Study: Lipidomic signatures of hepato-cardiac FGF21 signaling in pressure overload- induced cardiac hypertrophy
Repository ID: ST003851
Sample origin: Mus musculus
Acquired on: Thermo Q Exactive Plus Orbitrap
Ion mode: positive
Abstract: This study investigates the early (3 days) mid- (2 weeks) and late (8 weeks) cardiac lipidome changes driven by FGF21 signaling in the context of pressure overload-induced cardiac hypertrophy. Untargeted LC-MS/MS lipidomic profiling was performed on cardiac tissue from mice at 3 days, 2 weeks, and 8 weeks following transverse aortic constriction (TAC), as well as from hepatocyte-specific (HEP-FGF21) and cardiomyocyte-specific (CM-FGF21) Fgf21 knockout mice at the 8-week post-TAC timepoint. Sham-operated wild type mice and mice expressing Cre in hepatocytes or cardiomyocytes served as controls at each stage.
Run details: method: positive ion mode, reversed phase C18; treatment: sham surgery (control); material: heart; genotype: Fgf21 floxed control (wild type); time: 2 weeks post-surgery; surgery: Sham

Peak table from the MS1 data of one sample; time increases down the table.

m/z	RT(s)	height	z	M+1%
386.290	851	7.8e4	-	-
870.695	853	2.0e6	1	54
758.630	853	1.3e6	1	55
800.677	853	4.7e5	-	-
853.652	853	4.6e5	-	-
153.138	855	1.9e5	-	-
870.675	855	1.5e5	-	-
404.300	855	9.7e4	-	-
590.426	855	9.4e4	-	-
330.227	855	8.9e4	-	-
703.528	857	8.4e5	-	-
754.655	857	4.9e5	-	-
828.648	857	3.6e5	-	-
865.691	857	2.2e5	-	-
355.283	857	2.2e5	-	-
394.279	857	1.3e5	-	-
500.371	857	1.2e5	-	-
627.535	857	1.2e5	-	-
251.196	857	1.1e5	-	-
156.138	857	1.1e5	-	-
458.347	857	1.0e5	-	-
272.185	857	9.4e4	-	-
195.185	857	9.2e4	-	-
478.301	857	8.8e4	-	-
748.542	857	8.5e4	-	-
184.169	857	7.7e4	-	-
814.712	860	2.7e6	-	-
723.623	860	2.6e6	-	-
739.664	860	2.0e6	-	-
577.519	860	1.8e6	1	40
650.645	860	1.7e6	1	47
729.542	860	1.7e6	1	47
575.503	860	9.0e5	1	45
696.613	860	7.5e5	-	-
780.671	860	7.1e5	1	58
806.687	860	7.0e5	1	62
858.717	860	2.7e5	-	-
152.107	860	2.1e5	-	-
851.696	860	2.0e5	-	-
832.679	860	1.8e5	-	-
195.123	860	1.8e5	-	-
300.201	860	1.7e5	-	-
681.485	860	1.1e5	-	-
414.285	860	1.1e5	-	-
267.159	860	9.6e4	-	-
316.211	860	8.9e4	-	-
298.346	860	8.6e4	-	-
193.122	860	8.3e4	-	-
488.358	860	7.8e4	-	-
790.692	862	1.7e6	1	52
775.656	862	1.2e6	-	-
624.629	862	1.0e6	-	-
832.702	862	2.8e5	1	73
374.341	862	1.3e5	-	-
179.107	862	1.0e5	-	-
184.181	862	9.5e4	-	-
711.622	863	1.9e6	-	-
668.655	863	1.6e6	1	44
802.691	863	1.4e6	1	54
662.645	863	6.6e5	-	-
603.535	863	4.7e5	-	-
858.694	863	4.5e5	1	61
789.680	863	3.7e5	-	-
344.227	863	2.0e5	-	-
448.290	863	1.7e5	-	-
370.258	863	9.8e4	-	-
506.332	863	9.0e4	-	-
839.672	863	8.0e4	-	-
737.749	865	1.4e6	-	-
910.749	865	8.3e5	1	76
1030.783	865	7.0e5	-	-
827.715	865	3.8e5	-	-
746.629	865	3.8e5	-	-
893.722	865	3.6e5	1	58
282.279	865	3.3e5	-	-
884.733	865	3.2e5	1	63
980.828	865	3.2e5	1	96
952.798	865	2.6e5	-	-
772.645	865	2.3e5	-	-
283.175	865	1.6e5	-	-
919.736	865	1.5e5	-	-
420.295	865	1.4e5	-	-
270.315	865	1.4e5	-	-
376.269	865	1.3e5	-	-
430.280	865	1.2e5	-	-
448.326	865	1.1e5	-	-
195.138	865	9.9e4	-	-
784.646	867	1.9e6	1	55
786.661	867	1.9e6	1	64
651.536	867	4.3e5	-	-
835.603	867	3.6e5	-	-
515.424	867	2.3e5	-	-
406.279	867	2.3e5	-	-
164.143	867	2.2e5	-	-
418.279	867	2.1e5	-	-
402.284	867	2.1e5	-	-
446.311	867	1.9e5	-	-
360.238	867	1.9e5	-	-
416.300	867	1.6e5	-	-
476.321	867	1.5e5	-	-
376.232	867	1.5e5	-	-
434.311	867	1.4e5	-	-
460.326	867	1.4e5	-	-
318.191	867	1.4e5	-	-
318.315	867	1.4e5	-	-
490.337	867	1.3e5	-	-
474.306	867	1.2e5	-	-
529.440	867	1.1e5	-	-
464.321	867	1.1e5	-	-
180.102	867	1.0e5	-	-
446.275	867	9.4e4	-	-
272.258	867	8.3e4	-	-
372.238	867	7.8e4	-	-
738.662	870	3.0e6	1	48
670.599	870	2.0e6	1	43
780.708	870	1.4e6	-	-
712.642	870	1.1e6	-	-
225.209	870	3.4e5	-	-
211.193	870	3.1e5	-	-
804.685	870	3.1e5	-	-
388.269	870	3.1e5	-	-
946.808	870	2.6e5	-	-
501.408	870	2.5e5	1	33
374.253	870	2.0e5	-	-
972.824	870	1.9e5	-	-
242.284	870	1.8e5	-	-
346.222	870	1.6e5	-	-
362.253	870	1.5e5	-	-
392.264	870	1.3e5	-	-
348.238	870	1.2e5	-	-
960.822	870	1.2e5	-	-
546.400	870	1.1e5	-	-
884.711	870	1.1e5	-	-
213.190	870	1.0e5	-	-
400.269	870	1.0e5	-	-
402.248	870	9.7e4	-	-
342.227	870	9.7e4	-	-
836.677	872	3.6e5	-	-
344.242	872	1.5e5	-	-
901.763	872	1.5e5	-	-
222.149	872	1.5e5	-	-
434.274	872	1.1e5	-	-
853.729	874	4.2e5	-	-
432.295	874	2.0e5	-	-
660.489	874	1.7e5	-	-
239.224	874	1.5e5	-	-
227.206	874	1.1e5	-	-
843.731	876	1.5e6	1	56
846.695	876	8.6e5	1	53
748.645	876	6.5e5	1	44
774.660	876	5.9e5	-	-
862.693	876	2.0e5	-	-
487.392	876	1.7e5	-	-
390.284	876	1.5e5	-	-
488.321	876	1.1e5	-	-
930.812	877	1.3e6	1	62
834.717	877	4.5e5	1	58
810.662	877	2.8e5	1	57
877.769	877	1.9e5	-	-
852.766	877	1.5e5	-	-
708.512	877	1.2e5	-	-
860.733	879	1.0e6	1	52
812.676	879	8.8e5	-	-
880.797	879	6.3e5	1	50
902.781	879	5.3e5	-	-
792.553	879	2.7e5	-	-
810.719	879	2.5e5	1	52
850.749	879	1.9e5	-	-
516.332	879	1.9e5	-	-
502.373	879	1.1e5	-	-
734.571	879	9.8e4	-	-
458.311	879	9.5e4	-	-
411.346	882	2.8e6	-	-
695.503	882	1.9e6	1	51
577.519	882	1.4e6	-	-
740.677	882	1.4e6	1	57
713.649	882	1.2e6	-	-
836.734	882	1.0e6	-	-
551.503	882	8.5e5	-	-
878.743	882	7.9e5	1	63
808.702	882	6.4e5	-	-
898.725	882	3.0e5	-	-
939.783	882	2.4e5	-	-
226.180	882	1.5e5	-	-
183.101	882	1.3e5	-	-
503.319	882	1.3e5	-	-
348.325	882	1.1e5	-	-
912.764	884	2.1e6	1	63
792.708	884	2.0e6	1	56
956.827	884	1.7e6	1	71
715.584	884	1.3e6	-	-
928.797	884	1.1e6	1	61
982.842	884	8.0e5	1	67
954.812	884	6.9e5	1	52
895.737	884	4.9e5	-	-
996.858	884	4.0e5	1	64
873.753	884	2.4e5	-	-
804.708	886	1.9e6	-	-
832.738	886	1.2e6	-	-
800.676	886	5.3e5	-	-
791.694	886	4.7e5	-	-
1438.972	886	4.5e5	-	-
310.310	886	3.5e5	-	-
974.838	886	1.6e5	-	-
597.488	888	2.8e6	1	47
1447.961	888	2.0e6	1	82
1488.988	888	8.8e5	1	94
1471.961	888	8.1e5	1	87
388.255	888	6.4e5	-	-
621.488	888	6.2e5	-	-
169.086	888	6.1e5	-	-
832.702	888	5.7e5	-	-
904.758	888	5.0e5	1	82
936.764	888	3.9e5	1	63
888.708	888	3.2e5	-	-
286.310	888	2.2e5	-	-
462.306	888	2.1e5	-	-
830.722	890	1.3e6	1	61
650.512	890	1.0e6	-	-
837.737	890	6.9e5	-	-
829.728	890	5.8e5	-	-
923.768	890	3.3e5	-	-
279.159	890	2.9e5	-	-
847.738	890	2.3e5	-	-
275.277	890	1.9e5	-	-
906.812	892	1.9e6	1	62
855.744	892	7.2e5	-	-
878.781	892	4.1e5	1	71
903.779	892	3.0e5	-	-
988.853	892	2.3e5	-	-
650.522	894	2.5e6	1	20
856.739	894	2.3e6	-	-
904.796	894	1.5e6	1	60
946.843	894	1.3e6	1	67
974.873	894	1.2e6	1	68
673.519	894	1.1e6	1	41
914.723	894	9.9e5	1	54
906.754	894	7.6e5	-	-
873.773	894	3.3e5	-	-
970.843	894	1.7e5	-	-
958.842	896	2.3e6	1	64
698.629	896	1.4e6	1	48
986.873	896	1.3e6	1	58
547.471	896	1.1e6	-	-
972.858	896	8.6e5	1	63
1000.889	896	5.4e5	1	68
228.232	896	1.4e5	-	-
1423.962	898	2.4e6	1	98
882.754	898	1.8e6	1	79
1008.801	898	1.7e6	-	-
838.749	898	1.5e6	1	56
911.789	898	8.3e5	-	-
852.709	898	5.3e5	1	38
806.570	898	3.9e5	-	-
943.814	898	3.4e5	-	-
385.273	898	2.6e5	-	-
840.764	900	2.2e6	1	58
549.487	900	2.0e6	1	40
617.512	900	2.0e6	1	31
1471.957	900	2.0e6	1	95
908.827	900	1.8e6	1	64
337.273	900	1.7e6	1	27
551.503	900	1.3e6	1	38
916.715	900	1.1e6	1	65
937.861	900	1.0e6	-	-
890.701	900	9.0e5	1	64
888.743	900	8.7e5	-	-
932.768	900	7.9e5	-	-
976.853	900	7.9e5	-	-
849.753	900	7.2e5	-	-
1058.816	900	6.3e5	1	80
833.472	900	3.8e5	-	-
974.816	900	3.7e5	-	-
1002.869	900	3.2e5	-	-
881.798	900	2.9e5	-	-
647.459	900	2.6e5	-	-
957.766	900	2.5e5	-	-
760.585	900	2.5e5	-	-
660.488	900	2.1e5	-	-
930.791	900	1.6e5	-	-
758.568	900	1.6e5	-	-
914.780	902	3.0e6	1	53
962.873	902	2.0e6	-	-
880.759	902	1.3e6	1	60
984.857	902	1.1e6	1	64
948.800	902	1.0e6	-	-
857.759	902	9.2e5	-	-
933.767	902	8.9e5	-	-
976.888	902	8.7e5	1	64
948.858	902	8.7e5	1	75
634.540	902	5.7e5	1	47
874.726	902	5.5e5	-	-
875.769	902	5.2e5	1	80
990.868	902	4.2e5	-	-
914.756	902	4.2e5	-	-
950.837	902	3.5e5	-	-
419.315	902	2.0e5	-	-
776.676	904	2.5e6	1	50
1013.834	904	2.4e6	-	-
1026.847	904	1.7e6	1	72
1499.991	904	1.6e6	-	-
882.714	904	1.2e6	-	-
971.788	904	1.2e6	-	-
767.695	904	1.1e6	-	-
931.756	904	6.9e5	-	-
983.784	904	6.0e5	-	-
229.227	904	2.2e5	-	-
822.755	906	2.9e6	1	55
820.739	906	1.9e6	1	49
802.691	906	1.6e6	1	56
796.739	906	1.3e6	1	46
828.707	906	1.1e6	1	59
675.535	906	3.4e5	-	-
769.712	906	2.6e5	-	-
516.332	906	1.6e5	-	-
242.284	906	1.5e5	-	-
846.755	908	1.2e6	-	-
1048.270	908	8.5e5	-	-
623.503	910	2.9e6	-	-
858.736	910	1.9e6	-	-
872.769	910	1.8e6	1	65
1416.989	910	8.9e5	-	-
895.815	910	7.5e5	1	35
904.738	910	7.2e5	1	56
880.796	910	6.1e5	-	-
922.843	910	5.4e5	-	-
866.704	913	2.9e6	1	62
840.691	913	2.2e6	1	76
1425.978	913	2.0e6	1	90
882.754	913	1.7e6	-	-
988.888	913	1.0e6	1	71
944.826	913	7.3e5	1	82
1002.904	913	5.1e5	1	74
1044.800	915	3.0e6	1	69
884.750	915	2.5e6	-	-
752.676	915	2.5e6	1	49
898.785	915	2.3e6	1	57
854.723	915	2.2e6	1	59
1002.847	915	2.1e6	1	69
1036.829	915	1.7e6	1	83
1064.861	915	1.7e6	1	71
883.752	915	1.6e6	-	-
926.792	915	1.1e6	-	-
726.660	915	9.5e5	1	59
1079.882	915	7.4e5	-	-
928.796	915	4.4e5	-	-
891.763	915	4.2e5	-	-
964.885	915	3.9e5	-	-
910.764	917	2.3e6	1	59
976.831	917	2.2e6	-	-
880.739	917	1.8e6	1	65
908.790	917	1.7e6	-	-
909.771	917	1.7e6	-	-
199.180	917	1.9e5	-	-
577.519	919	2.5e6	1	45
978.821	919	2.3e6	-	-
898.766	919	1.8e6	1	26
597.488	919	8.4e5	-	-
878.730	919	8.3e5	-	-
283.174	919	1.8e5	-	-
462.305	919	1.7e5	-	-
603.535	920	2.9e6	1	47
920.826	920	2.2e6	1	71
1000.832	920	1.8e6	1	82
985.796	920	1.7e6	-	-
936.857	920	1.5e6	-	-
502.316	920	4.6e5	1	36
978.900	920	3.5e5	-	-
923.845	920	3.4e5	-	-
938.866	920	2.9e5	-	-
418.279	920	2.2e5	-	-
1038.847	922	2.8e6	1	73
1052.863	922	1.8e6	1	72
963.877	922	1.3e6	-	-
1046.816	922	1.2e6	1	85
956.769	922	6.5e5	-	-
1484.038	922	4.4e5	-	-
873.694	922	3.9e5	-	-
991.908	922	3.4e5	-	-
615.534	922	3.4e5	-	-
404.264	922	2.6e5	-	-
438.378	922	1.8e5	-	-
374.253	922	1.8e5	-	-
907.732	924	1.1e6	-	-
399.252	924	8.4e5	-	-
432.295	924	2.3e5	-	-
158.154	924	2.3e5	-	-
603.525	926	2.5e6	-	-
833.733	926	2.5e6	-	-
1427.992	926	2.2e6	1	90
906.731	926	7.2e5	-	-
1420.008	926	5.3e5	-	-
922.841	926	4.3e5	-	-
1480.023	928	2.4e6	1	91
1017.866	928	2.4e6	-	-
933.773	928	2.3e6	-	-
895.814	928	1.3e6	-	-
801.697	928	1.1e6	-	-
1498.053	928	8.9e5	-	-
932.745	928	5.7e5	-	-
